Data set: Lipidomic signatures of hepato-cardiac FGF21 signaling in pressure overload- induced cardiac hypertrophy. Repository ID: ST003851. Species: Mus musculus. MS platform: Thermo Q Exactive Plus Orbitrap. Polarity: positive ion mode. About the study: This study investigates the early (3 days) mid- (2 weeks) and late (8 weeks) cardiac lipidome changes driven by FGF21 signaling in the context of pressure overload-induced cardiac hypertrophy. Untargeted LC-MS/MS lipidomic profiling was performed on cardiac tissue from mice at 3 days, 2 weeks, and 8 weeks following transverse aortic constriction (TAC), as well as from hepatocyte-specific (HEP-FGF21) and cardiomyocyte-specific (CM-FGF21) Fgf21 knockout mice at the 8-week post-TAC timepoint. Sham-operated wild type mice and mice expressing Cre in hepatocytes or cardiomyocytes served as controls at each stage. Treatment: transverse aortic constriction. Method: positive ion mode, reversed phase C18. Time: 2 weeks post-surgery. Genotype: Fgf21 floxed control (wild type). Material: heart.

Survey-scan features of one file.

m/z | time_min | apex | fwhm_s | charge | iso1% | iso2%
868.5099 | 4.68 | 8.4e4 | 9 | 1 | 51 | -
846.5276 | 4.68 | 7.4e4 | 8 | - | - | -
905.6011 | 4.70 | 1.1e5 | 7 | 1 | 53 | -
891.5855 | 4.70 | 1.1e5 | 7 | 1 | 53 | -
808.4884 | 4.71 | 1.0e6 | 7 | 1 | 48 | 13
900.5540 | 4.71 | 8.6e5 | 13 | 1 | 57 | 18
830.4704 | 4.71 | 2.4e5 | 8 | 1 | 44 | -
936.6216 | 4.71 | 2.1e5 | 6 | 1 | 56 | -
512.4669 | 4.71 | 1.8e5 | 11 | 1 | 40 | -
916.5244 | 4.71 | 1.0e5 | 6 | 1 | 61 | -
873.6118 | 4.71 | 9.2e4 | 7 | - | - | -
887.6267 | 4.71 | 7.1e4 | 4 | - | - | -
894.5995 | 4.72 | 1.5e6 | 7 | 1 | 54 | 17
427.3776 | 4.72 | 7.7e5 | 5 | 1 | 23 | -
472.4354 | 4.72 | 7.0e5 | 5 | 1 | 27 | -
486.4510 | 4.72 | 3.9e5 | 5 | 1 | 31 | -
788.5580 | 4.72 | 3.7e5 | 18 | 1 | 54 | -
817.5565 | 4.72 | 3.0e5 | 7 | 1 | 32 | -
776.5202 | 4.72 | 2.8e5 | 10 | 1 | 46 | -
514.4825 | 4.72 | 2.3e5 | 5 | 1 | 31 | -
444.4040 | 4.72 | 2.2e5 | 6 | - | - | -
716.5221 | 4.72 | 1.4e5 | 10 | 1 | 53 | -
916.5815 | 4.72 | 1.4e5 | 7 | 1 | 75 | -
528.4982 | 4.72 | 1.4e5 | 6 | - | - | -
849.6110 | 4.72 | 1.0e5 | 7 | 1 | 57 | -
485.4307 | 4.72 | 1.0e5 | 4 | - | - | -
471.4150 | 4.72 | 9.1e4 | 4 | - | - | -
449.3594 | 4.72 | 7.9e4 | 4 | - | - | -
500.4667 | 4.72 | 7.2e4 | 4 | - | - | -
376.3125 | 4.75 | 1.3e6 | 6 | 2 | 45 | -
429.3720 | 4.75 | 1.1e6 | 5 | 1 | 29 | -
502.3160 | 4.75 | 1.1e5 | 183 | - | - | -
746.5124 | 4.75 | 1.1e5 | 7 | 1 | 45 | -
842.5095 | 4.75 | 8.3e4 | 7 | 1 | 58 | -
829.5836 | 4.75 | 7.4e4 | 6 | - | - | -
862.6065 | 4.76 | 1.9e5 | 9 | 1 | 55 | -
794.5690 | 4.76 | 1.6e5 | 12 | 1 | 48 | -
195.1225 | 4.76 | 1.5e5 | 9 | - | - | -
854.5688 | 4.78 | 1.0e6 | 8 | 1 | 54 | 16
826.5350 | 4.78 | 7.6e5 | 8 | 1 | 46 | -
808.5843 | 4.78 | 1.3e5 | 10 | 1 | 45 | -
876.5511 | 4.78 | 7.4e4 | 5 | - | - | -
911.5126 | 4.78 | 7.0e4 | 7 | - | - | -
850.5740 | 4.79 | 3.2e5 | 10 | 1 | 56 | 16
697.5250 | 4.79 | 2.5e5 | 6 | 1 | 42 | -
772.5487 | 4.79 | 2.3e5 | 8 | 1 | 49 | -
736.4907 | 4.81 | 1.2e5 | 6 | 1 | 53 | -
623.4630 | 4.82 | 1.3e6 | 6 | 2 | 73 | -
623.5030 | 4.82 | 1.0e6 | 6 | 1 | 47 | 8
415.9769 | 4.82 | 5.8e5 | 6 | 3 | 71 | -
883.5322 | 4.82 | 2.9e5 | 6 | 1 | 47 | -
905.5141 | 4.82 | 2.9e5 | 6 | 1 | 51 | 16
1245.9178 | 4.82 | 2.9e5 | 6 | 1 | 66 | 30
707.5563 | 4.82 | 2.0e5 | 4 | 1 | 40 | -
195.1224 | 4.82 | 1.5e5 | 8 | - | - | -
928.5899 | 4.82 | 1.1e5 | 6 | 1 | 56 | -
927.4963 | 4.82 | 7.0e4 | 4 | - | - | -
942.6055 | 4.82 | 7.0e4 | 3 | - | - | -
790.5374 | 4.84 | 1.1e6 | 8 | 1 | 48 | 13
830.5690 | 4.85 | 8.4e5 | 9 | 1 | 53 | 15
573.4870 | 4.85 | 9.1e4 | 7 | - | - | -
800.5190 | 4.86 | 1.4e6 | 6 | 1 | 46 | -
332.2071 | 4.86 | 1.1e5 | 204 | - | - | -
416.3005 | 4.86 | 7.0e4 | 205 | - | - | -
762.5436 | 4.87 | 5.7e5 | 25 | 1 | 49 | 13
836.5906 | 4.87 | 4.4e5 | 7 | 1 | 51 | -
599.5029 | 4.87 | 2.7e5 | 7 | 1 | 41 | -
816.4939 | 4.87 | 1.3e5 | 6 | 1 | 51 | -
885.4973 | 4.87 | 1.2e5 | 6 | 1 | 58 | -
688.5277 | 4.87 | 7.4e4 | 10 | - | - | -
788.5415 | 4.89 | 2.2e5 | 9 | 1 | 51 | -
793.4975 | 4.89 | 8.1e4 | 6 | - | - | -
822.5619 | 4.92 | 1.5e5 | 16 | - | - | -
732.5323 | 4.93 | 1.3e5 | 11 | 1 | 51 | -
323.4916 | 4.93 | 8.8e4 | 6 | - | - | -
860.4944 | 4.93 | 7.6e4 | 9 | - | - | -
812.5576 | 4.94 | 8.7e5 | 9 | 1 | 50 | 13
678.5064 | 4.94 | 8.6e5 | 7 | 1 | 35 | 8
818.5090 | 4.94 | 3.0e5 | 9 | 1 | 56 | -
887.5129 | 4.94 | 1.9e5 | 7 | 1 | 46 | -
870.5219 | 4.94 | 1.3e5 | 7 | 1 | 49 | -
883.4770 | 4.94 | 1.0e5 | 6 | 1 | 57 | -
838.6063 | 4.96 | 1.3e6 | 8 | 1 | 49 | 14
430.6523 | 4.96 | 1.1e6 | 8 | 3 | 79 | -
1289.9433 | 4.96 | 5.1e5 | 9 | 1 | 88 | 32
184.0730 | 4.96 | 4.0e5 | 7 | - | - | -
649.5186 | 4.96 | 1.8e5 | 6 | 1 | 45 | -
926.5746 | 4.96 | 1.5e5 | 6 | 1 | 63 | -
787.5351 | 4.96 | 1.3e5 | 5 | - | - | -
913.6614 | 4.96 | 8.4e4 | 8 | 1 | 62 | -
823.5659 | 4.96 | 7.8e4 | 11 | - | - | -
468.4039 | 4.98 | 3.5e5 | 6 | 1 | 33 | -
824.5906 | 4.98 | 1.5e5 | 8 | 1 | 45 | -
750.5429 | 4.98 | 1.2e5 | 10 | 1 | 40 | -
323.2408 | 4.98 | 1.0e5 | 6 | - | - | -
836.5218 | 4.99 | 1.9e6 | 7 | 1 | 51 | 16
723.5407 | 4.99 | 1.1e6 | 7 | 1 | 42 | 10
766.5389 | 4.99 | 3.3e5 | 9 | 1 | 54 | -
858.5032 | 4.99 | 1.6e5 | 7 | - | - | -
739.5146 | 4.99 | 7.1e4 | 7 | 1 | 74 | -
